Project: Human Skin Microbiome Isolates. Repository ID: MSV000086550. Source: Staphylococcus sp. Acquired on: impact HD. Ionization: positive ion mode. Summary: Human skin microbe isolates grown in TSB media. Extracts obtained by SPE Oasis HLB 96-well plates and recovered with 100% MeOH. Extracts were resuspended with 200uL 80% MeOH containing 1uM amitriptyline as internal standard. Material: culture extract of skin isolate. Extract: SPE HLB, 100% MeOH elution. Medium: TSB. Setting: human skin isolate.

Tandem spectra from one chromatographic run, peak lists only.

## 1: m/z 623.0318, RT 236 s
|m/z|Abundance|
|---|---|
|189.070|4.9|
|269.925|4.7|
|287.937|4.3|
|289.932|7.9|
|290.916|4.9|
|329.949|4.5|
|331.945|13.5|
|333.940|4.9|
|351.953|9.9|
|353.947|4.9|
|373.958|4.8|
|393.964|24.8|
|413.971|16.3|
|415.967|14.3|
|455.983|21.2|
|457.979|6.8|
|475.990|23.7|
|477.986|38.1|
|540.004|100.0|
|541.007|10.0|
|558.015|34.5|
|623.032|93.7|

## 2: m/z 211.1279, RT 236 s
|m/z|Abundance|
|---|---|
|68.021|7.4|
|70.035|50.1|
|72.017|8.8|
|86.070|32.8|
|98.034|71.4|
|114.067|23.1|
|127.063|11.0|
|130.982|8.6|
|135.002|6.5|
|137.051|8.5|
|138.106|100.0|
|139.015|7.4|
|139.109|8.6|
|153.046|24.3|
|154.054|100.0|
|155.056|8.6|
|155.133|16.8|
|165.120|11.8|
|166.103|7.0|
|167.135|6.5|
|183.131|46.1|
|211.128|82.1|

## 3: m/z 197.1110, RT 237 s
|m/z|Abundance|
|---|---|
|70.036|35.1|
|72.049|10.4|
|94.039|8.6|
|98.034|39.7|
|98.949|23.5|
|100.050|10.2|
|115.030|9.3|
|116.960|7.3|
|124.089|37.0|
|124.998|8.3|
|126.055|6.9|
|132.934|10.5|
|141.118|7.2|
|150.949|10.5|
|153.045|17.2|
|154.053|100.0|
|155.053|9.1|
|169.114|41.2|
|180.085|6.8|
|183.076|5.8|
|184.078|10.5|
|197.112|29.2|

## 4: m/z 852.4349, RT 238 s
|m/z|Abundance|
|---|---|
|86.069|22.5|
|120.057|27.2|
|129.080|33.8|
|169.114|37.4|
|183.132|19.4|
|211.128|21.7|
|231.155|45.1|
|247.062|13.4|
|263.090|14.7|
|280.118|29.4|
|338.126|29.9|
|344.082|20.8|
|362.094|36.0|
|409.201|34.4|
|437.198|63.1|
|438.200|15.3|
|441.302|34.9|
|481.170|14.3|
|509.166|38.4|
|550.285|29.0|
|607.308|13.6|
|852.433|100.0|

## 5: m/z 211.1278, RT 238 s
|m/z|Abundance|
|---|---|
|68.021|5.4|
|70.037|69.5|
|72.016|7.1|
|72.053|11.9|
|86.069|26.7|
|92.995|7.2|
|96.053|6.3|
|98.034|74.8|
|107.061|7.6|
|114.068|20.0|
|122.999|7.4|
|138.106|65.5|
|139.110|8.8|
|148.994|8.4|
|153.044|26.9|
|154.053|100.0|
|155.053|6.5|
|155.134|15.8|
|167.138|8.4|
|183.130|32.3|
|194.102|5.8|
|211.128|75.6|

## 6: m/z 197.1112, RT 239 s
|m/z|Abundance|
|---|---|
|70.037|45.8|
|70.928|5.3|
|72.052|23.8|
|98.034|44.7|
|98.950|17.1|
|100.052|6.2|
|114.926|4.9|
|116.963|12.8|
|124.089|45.6|
|124.995|10.6|
|132.936|5.5|
|134.976|8.1|
|137.048|4.6|
|141.118|10.9|
|152.085|5.0|
|152.985|4.9|
|153.046|15.1|
|154.053|100.0|
|155.054|6.5|
|169.113|20.0|
|180.080|5.7|
|197.111|35.6|

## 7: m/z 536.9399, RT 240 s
|m/z|Abundance|
|---|---|
|70.036|30.3|
|84.053|17.7|
|86.069|16.9|
|110.046|14.2|
|115.062|14.4|
|116.049|16.8|
|120.058|30.5|
|129.079|50.8|
|136.054|29.2|
|155.059|12.9|
|169.115|44.7|
|171.059|14.2|
|181.077|13.5|
|197.113|24.0|
|217.117|14.6|
|226.140|26.3|
|245.113|13.1|
|263.127|100.0|
|264.129|23.4|
|326.164|13.5|
|389.177|18.5|
|535.319|31.7|

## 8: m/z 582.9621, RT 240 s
|m/z|Abundance|
|---|---|
|70.036|32.1|
|84.054|11.1|
|86.033|9.0|
|86.070|21.4|
|102.030|11.6|
|110.047|23.2|
|115.063|9.7|
|120.057|24.0|
|129.079|32.0|
|136.053|10.9|
|155.062|9.7|
|166.067|11.4|
|169.115|35.3|
|171.057|13.0|
|183.132|9.6|
|197.112|23.9|
|226.141|21.7|
|263.126|100.0|
|264.128|18.0|
|266.149|10.2|
|326.161|10.8|
|558.015|13.2|

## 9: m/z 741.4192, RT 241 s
|m/z|Abundance|
|---|---|
|70.036|6.6|
|86.069|8.9|
|120.058|8.5|
|129.079|8.9|
|155.061|8.1|
|171.058|10.1|
|183.131|6.8|
|189.069|6.0|
|211.130|5.0|
|227.100|11.2|
|231.155|5.3|
|255.100|45.0|
|256.102|8.1|
|263.128|8.6|
|283.096|100.0|
|284.100|17.3|
|380.154|81.6|
|381.157|22.5|
|465.248|8.0|
|493.241|22.2|
|494.244|8.0|
|622.025|6.7|

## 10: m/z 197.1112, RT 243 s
|m/z|Abundance|
|---|---|
|70.036|53.6|
|72.052|25.2|
|98.034|49.1|
|98.949|20.6|
|100.049|17.0|
|112.005|6.1|
|113.047|5.3|
|115.032|5.8|
|116.962|8.4|
|124.089|42.9|
|124.995|6.0|
|130.977|5.9|
|132.937|8.7|
|137.048|5.9|
|141.117|13.8|
|150.950|8.9|
|153.046|20.8|
|154.054|100.0|
|155.059|10.6|
|169.115|24.7|
|180.082|8.2|
|197.112|35.6|

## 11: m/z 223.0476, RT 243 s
|m/z|Abundance|
|---|---|
|73.018|9.1|
|91.031|3.5|
|110.048|7.0|
|130.978|9.8|
|132.990|3.9|
|151.003|10.1|
|164.964|5.2|
|169.015|7.7|
|170.996|4.2|
|189.006|3.7|
|190.984|58.3|
|191.984|12.9|
|192.980|5.8|
|194.982|6.0|
|196.960|4.4|
|198.958|3.7|
|207.016|63.3|
|208.014|5.8|
|208.995|100.0|
|209.997|14.4|
|210.994|8.7|
|214.968|5.5|

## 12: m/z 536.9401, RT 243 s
|m/z|Abundance|
|---|---|
|70.036|29.2|
|84.053|21.3|
|116.047|14.5|
|120.059|22.6|
|129.080|49.5|
|136.055|16.7|
|169.115|32.4|
|181.078|14.9|
|197.112|13.5|
|209.079|13.4|
|217.116|18.4|
|226.141|23.8|
|240.119|14.4|
|263.126|92.8|
|264.129|21.8|
|326.160|13.2|
|389.177|15.5|
|513.230|14.7|
|526.239|26.3|
|526.740|14.4|
|535.245|100.0|
|535.319|23.5|
